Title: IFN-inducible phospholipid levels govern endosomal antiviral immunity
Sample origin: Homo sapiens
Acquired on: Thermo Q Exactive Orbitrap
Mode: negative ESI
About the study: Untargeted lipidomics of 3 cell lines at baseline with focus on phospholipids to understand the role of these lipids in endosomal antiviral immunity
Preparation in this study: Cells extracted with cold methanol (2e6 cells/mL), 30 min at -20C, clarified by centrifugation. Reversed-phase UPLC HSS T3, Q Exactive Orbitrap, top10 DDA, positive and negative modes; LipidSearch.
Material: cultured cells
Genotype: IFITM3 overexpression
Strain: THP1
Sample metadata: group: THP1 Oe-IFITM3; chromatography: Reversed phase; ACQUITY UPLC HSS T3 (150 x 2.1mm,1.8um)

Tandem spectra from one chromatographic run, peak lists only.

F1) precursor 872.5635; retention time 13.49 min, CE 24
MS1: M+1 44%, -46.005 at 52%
61.9870   100
95.1053   4
112.9846   28
115.1295   5
127.0003   68
141.0156   6
142.0645   4
150.0072   6
256.0666   6
283.2657   9
284.2684   6
303.2333   10
311.2974   6
329.2477   7

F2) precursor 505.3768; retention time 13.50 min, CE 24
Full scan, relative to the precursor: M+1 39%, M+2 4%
59.0126   100
92.0770   5
115.1432   2
144.9209   2
155.9332   2
445.3547   5
446.3500   2
459.3257   10

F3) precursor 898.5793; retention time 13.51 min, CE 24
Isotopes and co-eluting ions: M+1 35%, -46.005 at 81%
92.0736   20
112.9845   41
127.0005   100
141.0159   29
163.0494   10
281.2480   11
301.2174   40
302.2255   11
303.2329   25
329.2526   12
333.9419   9
383.3837   9
487.7779   10
748.5250   26
749.5320   13

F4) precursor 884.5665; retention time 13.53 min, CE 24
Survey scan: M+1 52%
61.9870   36
92.0726   19
112.9846   58
127.0005   100
284.2715   12
301.2181   20
303.2333   56
304.2379   30
311.2963   22
329.2500   17
330.2543   13
446.1706   10
654.1992   12
747.0845   12
748.5319   14
823.6029   17

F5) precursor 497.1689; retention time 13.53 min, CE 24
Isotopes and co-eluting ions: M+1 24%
61.9871   29
92.0722   41
92.0781   37
171.9838   22
339.3398   21
411.3393   18
446.8866   18
497.1704   100

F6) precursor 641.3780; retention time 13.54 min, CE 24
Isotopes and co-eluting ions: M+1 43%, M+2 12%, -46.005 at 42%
56.8907   27
463.2766   100
471.7740   37
505.3223   73
531.8627   36

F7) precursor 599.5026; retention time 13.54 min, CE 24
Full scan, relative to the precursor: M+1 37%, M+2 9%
61.9870   100
92.0745   4

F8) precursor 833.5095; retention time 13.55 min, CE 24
59.0126   3
61.9870   52
92.0704   3
92.0759   6
112.9846   5
168.0430   3
257.2285   5
267.2343   6
268.2382   4
275.0063   2
279.2333   8
280.2380   5
281.2495   100
282.2527   76
283.2561   19
301.2181   31
302.2219   9
303.2341   18
304.2335   2
329.2495   6
464.3167   5
506.3215   3
507.3295   3
748.5286   6
749.5381   4
750.5356   3
757.5535   2
766.5394   6
771.5771   18
772.5794   13
773.5790   6
833.5026   3

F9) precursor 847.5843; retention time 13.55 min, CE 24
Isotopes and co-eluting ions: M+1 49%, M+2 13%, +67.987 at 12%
59.0124   6
61.9870   100
89.0231   3
112.9845   3
126.9999   5
281.2492   53
282.2524   37
283.2582   10
301.2172   7
303.2339   16
305.2447   3
329.2487   4
623.9653   2
669.0148   2
766.5327   2
771.5728   9
772.5740   6

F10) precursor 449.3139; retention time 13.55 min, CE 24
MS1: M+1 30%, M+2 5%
61.9868   44
84.0643   36
89.8693   36
92.0737   100
93.1311   36
110.0234   38
148.9866   42
269.0355   52
384.2895   42

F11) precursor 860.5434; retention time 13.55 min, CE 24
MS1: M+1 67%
61.9872   44
89.0233   11
92.0724   35
98.9871   8
112.9846   32
116.9274   8
127.0002   36
141.0164   10
202.1164   9
281.2481   11
283.2641   47
329.2491   100
330.2531   29
346.2082   8
480.3067   13
792.5576   28

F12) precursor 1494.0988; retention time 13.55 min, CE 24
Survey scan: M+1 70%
253.2183   10
257.2284   13
261.0145   7
279.2337   32
280.2346   17
281.2478   8
283.2659   15
301.2180   100
302.2226   8
303.2339   19
304.2362   8
329.2498   21
330.2513   7
435.8526   6
464.3161   16
698.5132   10
699.5240   13
712.1480   8
748.5334   53
749.5296   25
757.2191   9
793.5526   10
858.1315   8
1101.3894   8

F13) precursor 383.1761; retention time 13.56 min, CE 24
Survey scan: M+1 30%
59.0125   100
92.0739   15
111.0187   10
161.8296   10
199.8429   8
217.8001   8
297.1538   14
323.1542   40
324.1571   17

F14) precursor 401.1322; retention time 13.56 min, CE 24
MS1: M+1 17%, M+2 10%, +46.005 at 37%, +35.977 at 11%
57.0211   10
61.9870   10
269.0352   100
296.8828   13

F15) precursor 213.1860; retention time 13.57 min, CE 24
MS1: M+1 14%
59.0125   10
61.9870   15
92.0759   12
102.8592   7
124.9574   12
132.9353   7
166.9488   8
180.0339   26
180.8589   17
182.0276   7
187.8456   9
197.9917   17
213.1859   100

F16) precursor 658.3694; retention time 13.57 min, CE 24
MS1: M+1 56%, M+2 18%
61.9870   100
92.0757   31
130.0019   6
240.2619   6

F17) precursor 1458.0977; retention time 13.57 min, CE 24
132.0488   4
216.1732   3
253.2180   21
279.2337   100
280.2376   15
281.2489   5
398.2115   3
436.2841   8
466.7809   3
572.4717   4
672.4988   8
673.5081   4
698.5150   45
699.5144   12
918.5235   5

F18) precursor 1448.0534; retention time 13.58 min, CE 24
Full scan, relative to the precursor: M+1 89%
135.0972   12
232.7678   11
279.0061   11
279.2335   100
280.2376   16
301.2193   87
302.2199   19
436.2847   12
464.3164   12
538.6125   10
603.8953   13
698.5134   48
699.5194   21
748.5311   63
749.5317   28
763.3399   11
837.7583   14
1066.7933   14
1304.0291   14

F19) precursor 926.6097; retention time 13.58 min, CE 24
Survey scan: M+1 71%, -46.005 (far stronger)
76.9986   6
77.0896   6
82.8889   7
92.0736   13
127.0007   12
128.9273   7
136.0692   8
141.0161   100
330.2531   10
915.5881   9

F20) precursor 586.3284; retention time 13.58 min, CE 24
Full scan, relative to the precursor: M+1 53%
52.2409   8
53.6457   10
54.0715   8
55.1123   9
56.2816   8
59.2195   10
61.9871   100
68.6886   10
100.4556   11
122.5605   9
255.2330   14
458.6356   11

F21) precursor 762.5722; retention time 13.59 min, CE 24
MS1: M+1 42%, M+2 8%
59.0124   3
168.0427   3
227.2020   4
253.2178   100
254.2212   18
255.2336   23
256.2366   3
279.2333   5
281.2490   7
329.2495   38
330.2533   8
448.3207   3
450.2983   6
466.3308   6
467.3355   2
687.5480   4
688.5367   6
689.5375   2
701.5501   4
702.5469   26
703.5521   12

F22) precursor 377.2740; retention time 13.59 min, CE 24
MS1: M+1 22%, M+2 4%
52.9112   34
74.9477   39
84.9339   48
92.0765   100
170.8643   45

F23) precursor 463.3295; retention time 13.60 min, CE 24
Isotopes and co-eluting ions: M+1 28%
59.0126   100
61.9870   28
92.0717   20
92.0779   11
100.9017   7
239.8964   7
304.3445   7
348.2787   7
399.7459   7
418.0443   6

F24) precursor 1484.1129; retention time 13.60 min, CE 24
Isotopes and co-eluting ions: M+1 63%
253.2170   5
279.2337   100
279.2629   6
280.2372   8
281.2482   6
283.2651   12
301.2195   9
303.2343   32
304.2379   7
329.2486   5
420.2921   3
436.2852   7
519.5313   4
698.5150   49
699.5143   9
713.5499   4
723.5192   5
724.5259   9
725.5263   5
766.5419   14
767.5381   4

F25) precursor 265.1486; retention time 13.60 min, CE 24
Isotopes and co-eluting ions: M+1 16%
54.0398   12
61.9870   14
83.8938   14
92.0725   41
113.1351   14
220.0248   14
224.0947   15
265.1482   100

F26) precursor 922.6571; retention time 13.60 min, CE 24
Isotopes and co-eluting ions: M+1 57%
68.0988   20
81.9908   20
92.0735   52
112.9845   67
127.0005   100
311.2959   29
329.2490   95
427.0643   30

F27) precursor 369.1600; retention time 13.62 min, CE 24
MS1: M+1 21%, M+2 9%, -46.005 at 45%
61.9870   27
126.1502   13
236.9476   12
367.3607   100

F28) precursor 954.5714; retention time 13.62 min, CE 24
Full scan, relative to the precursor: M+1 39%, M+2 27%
81.0615   23
92.0743   87
112.9846   90
127.0002   100
192.0500   23
194.9868   26
385.6823   25
883.2489   29

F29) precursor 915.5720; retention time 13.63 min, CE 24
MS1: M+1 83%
83.0239   13
127.0003   100
128.0043   12
128.9588   27
129.9749   46
171.1086   10
281.2488   25
511.0440   12
565.7336   12
682.2380   13
693.7573   12

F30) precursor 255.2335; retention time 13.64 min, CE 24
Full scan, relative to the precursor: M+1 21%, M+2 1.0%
253.2178   2
255.2335   100

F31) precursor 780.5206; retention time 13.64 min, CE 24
61.9870   41
92.0747   5
168.0427   3
224.0700   2
227.2025   6
241.2169   6
253.2182   6
254.2211   5
255.2334   100
256.2371   40
257.2398   5
279.2332   20
280.2376   5
462.3023   2
480.3094   6
698.5131   2
699.5095   2
704.5499   2
718.5386   9
719.5439   13
720.5477   5

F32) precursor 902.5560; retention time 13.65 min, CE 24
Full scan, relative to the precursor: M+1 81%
92.0744   22
94.0404   7
112.9847   11
116.9273   33
116.9712   20
117.0547   7
117.9284   10
141.0160   100
142.0197   14
142.9745   31
143.9907   30
255.2345   16
281.2495   28
303.0888   8
336.9284   9
459.3436   8
506.4493   8
555.8231   8
608.3428   8
744.5593   12

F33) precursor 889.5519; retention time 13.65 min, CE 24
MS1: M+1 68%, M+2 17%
61.9870   40
102.9556   11
103.0464   5
127.0004   100
128.0038   12
128.9586   30
128.9671   6
129.0980   6
129.9751   44
255.2341   8
281.2495   14
297.3212   6
329.2522   7
336.7477   6
464.9411   7
617.6313   6
652.9246   8

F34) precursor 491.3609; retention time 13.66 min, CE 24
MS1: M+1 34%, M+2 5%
75.9027   34
83.8954   35
92.0752   100
107.1241   36
131.1256   35
383.9757   38

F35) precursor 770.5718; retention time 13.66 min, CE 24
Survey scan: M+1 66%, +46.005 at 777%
59.0124   4
92.0733   4
110.1315   3
112.0468   4
181.7805   4
255.2337   9
281.2494   100
282.2533   17
283.2642   16
284.2684   18
285.2715   12
287.0302   4
303.2348   34
304.2368   46
305.2396   26
344.2575   5
372.3914   4
480.6755   5

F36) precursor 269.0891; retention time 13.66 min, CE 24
51.0477   8
59.0125   100
92.0745   58
209.0672   10
267.2343   15

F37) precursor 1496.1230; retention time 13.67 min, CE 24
109.8768   9
122.9023   8
165.1463   9
227.2011   19
253.2169   13
255.2335   39
279.2335   19
281.2501   18
283.2652   21
301.2191   16
303.2337   100
304.2384   25
329.2499   29
330.2527   12
347.1641   9
484.1712   10
622.3517   11
676.5330   14
677.5438   13
702.5483   15
736.5311   42
737.5347   19
744.5555   33
766.5366   18
767.5443   16
1050.1403   12

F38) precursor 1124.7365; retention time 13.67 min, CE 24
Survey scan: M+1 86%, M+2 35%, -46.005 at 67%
92.0735   47
127.9225   13
217.0952   13
234.9089   14
339.2000   100
384.0992   14
599.8674   14
642.8774   14
812.5596   17
1056.0625   18
1078.7196   25

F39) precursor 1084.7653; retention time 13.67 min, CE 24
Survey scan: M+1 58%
76.0948   7
297.1527   12
301.7668   7
325.1851   100
326.1896   14
579.1674   8
773.6440   9

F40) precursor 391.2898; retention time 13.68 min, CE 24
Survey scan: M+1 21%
59.0125   100
92.0758   2
331.2690   2
